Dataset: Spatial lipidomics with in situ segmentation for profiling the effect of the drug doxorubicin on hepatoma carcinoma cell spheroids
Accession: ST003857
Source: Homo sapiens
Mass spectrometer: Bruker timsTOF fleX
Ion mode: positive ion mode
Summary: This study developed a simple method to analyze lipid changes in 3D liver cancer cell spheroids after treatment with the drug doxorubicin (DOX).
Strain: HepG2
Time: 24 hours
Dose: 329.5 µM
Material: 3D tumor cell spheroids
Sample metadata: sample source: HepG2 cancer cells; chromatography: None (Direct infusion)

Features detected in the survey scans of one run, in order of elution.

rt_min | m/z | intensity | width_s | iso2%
3.63 | 261.084 | 4.4e3 | 1 | -
3.64 | 732.544 | 6.9e3 | 1 | -
3.64 | 758.560 | 5.1e3 | 1 | -
3.64 | 760.575 | 8.2e3 | 1 | -
3.64 | 786.590 | 4.8e3 | 1 | 24
3.65 | 527.151 | 4.6e3 | 1 | -
3.65 | 283.066 | 4.4e3 | 1 | -
3.65 | 395.111 | 7.5e3 | 1 | -
3.65 | 184.070 | 2.2e4 | 1 | -
3.65 | 273.035 | 1.8e4 | 0 | -
3.65 | 361.967 | 5.1e3 | 0 | -
3.66 | 361.967 | 7.6e3 | 1 | -
3.66 | 760.575 | 1.2e4 | 0 | 13
3.66 | 732.544 | 8.5e3 | 0 | 23
3.66 | 786.590 | 7.1e3 | 0 | 19
3.66 | 758.560 | 5.6e3 | 0 | -
3.66 | 433.233 | 4.0e3 | 0 | -
3.67 | 395.111 | 6.9e3 | 1 | 4
3.67 | 527.151 | 6.2e3 | 1 | 4
3.67 | 457.013 | 4.9e3 | 1 | -
3.69 | 732.544 | 8.8e3 | 2 | -
3.69 | 758.559 | 6.3e3 | 2 | -
3.69 | 786.590 | 5.7e3 | 2 | -
3.69 | 457.013 | 6.5e3 | 0 | -
3.70 | 361.967 | 1.1e4 | 1 | 5
3.70 | 357.973 | 6.3e3 | 1 | 16
3.70 | 348.066 | 4.9e3 | 0 | -
3.70 | 247.084 | 4.9e3 | 1 | -
3.70 | 344.965 | 4.4e3 | 1 | -
3.70 | 375.983 | 4.2e3 | 1 | 8
3.70 | 382.820 | 2.0e4 | 0 | -
3.70 | 381.813 | 1.2e4 | 0 | -
3.70 | 760.575 | 9.5e3 | 2 | 12
3.70 | 433.233 | 4.2e3 | 2 | -
3.72 | 239.102 | 4.2e3 | 2 | -
3.73 | 273.035 | 1.3e4 | 1 | -
3.74 | 395.111 | 7.1e3 | 2 | -
3.74 | 283.066 | 3.9e3 | 1 | -
3.75 | 732.544 | 4.3e3 | 2 | -
3.76 | 395.111 | 7.5e3 | 1 | 6
3.76 | 261.084 | 4.6e3 | 1 | 6
3.76 | 527.151 | 4.5e3 | 1 | -
3.76 | 283.066 | 4.1e3 | 1 | -
3.77 | 184.070 | 1.2e4 | 0 | -
3.77 | 273.035 | 1.0e4 | 1 | -
3.77 | 760.574 | 4.9e3 | 1 | -
3.78 | 273.035 | 2.1e4 | 0 | -
3.78 | 184.070 | 2.0e4 | 1 | 2
3.78 | 361.967 | 6.2e3 | 1 | -
3.78 | 760.575 | 9.4e3 | 1 | 12
3.78 | 732.544 | 7.2e3 | 1 | 27
3.78 | 786.590 | 5.9e3 | 1 | 26
3.78 | 758.560 | 4.8e3 | 1 | -
3.78 | 433.233 | 4.2e3 | 1 | -
3.80 | 395.111 | 6.3e3 | 1 | 3
3.80 | 527.151 | 6.1e3 | 1 | -
3.80 | 381.074 | 4.2e3 | 1 | 9
3.81 | 357.973 | 4.4e3 | 1 | 17
3.81 | 361.967 | 9.0e3 | 1 | 7
3.82 | 395.110 | 1.2e4 | 0 | -
3.82 | 760.574 | 1.1e4 | 1 | 12
3.82 | 732.544 | 1.0e4 | 1 | 20
3.82 | 786.590 | 7.3e3 | 1 | -
3.82 | 758.559 | 6.8e3 | 1 | -
3.82 | 457.013 | 4.5e3 | 0 | -
3.83 | 239.102 | 4.6e3 | 1 | -
3.85 | 184.070 | 9.6e3 | 1 | -
3.85 | 273.035 | 8.6e3 | 1 | -
3.85 | 283.066 | 5.1e3 | 1 | -
3.86 | 367.105 | 5.5e3 | 1 | -
3.86 | 184.070 | 8.4e3 | 1 | -
3.87 | 273.035 | 1.0e4 | 1 | -
3.87 | 732.544 | 6.3e3 | 0 | 23
3.87 | 760.575 | 6.1e3 | 0 | 17
3.87 | 758.559 | 4.5e3 | 0 | -
3.87 | 786.590 | 4.3e3 | 0 | 22
3.87 | 527.151 | 5.3e3 | 1 | -
3.88 | 273.035 | 1.8e4 | 0 | -
3.88 | 184.070 | 1.3e4 | 1 | -
3.88 | 760.575 | 8.3e3 | 0 | 12
3.88 | 732.544 | 6.0e3 | 1 | 27
3.88 | 361.967 | 5.2e3 | 0 | -
3.88 | 786.589 | 4.7e3 | 0 | 21
3.88 | 758.560 | 4.1e3 | 1 | -
3.89 | 361.967 | 8.9e3 | 0 | -
3.89 | 732.544 | 7.9e3 | 1 | 19
3.89 | 760.575 | 7.3e3 | 1 | -
3.89 | 758.559 | 5.1e3 | 1 | -
3.89 | 433.233 | 4.9e3 | 0 | -
3.89 | 786.590 | 4.9e3 | 1 | -
3.89 | 247.084 | 4.1e3 | 0 | -
3.89 | 184.070 | 1.5e4 | 1 | -
3.91 | 395.111 | 8.9e3 | 1 | 5
3.91 | 381.074 | 5.0e3 | 1 | 12
3.91 | 203.049 | 4.6e3 | 1 | -
3.91 | 527.151 | 8.9e3 | 1 | 6
3.91 | 501.115 | 5.0e3 | 1 | -
3.93 | 361.967 | 8.5e3 | 1 | -
3.93 | 357.972 | 4.5e3 | 0 | 19
3.93 | 433.233 | 4.5e3 | 1 | 9
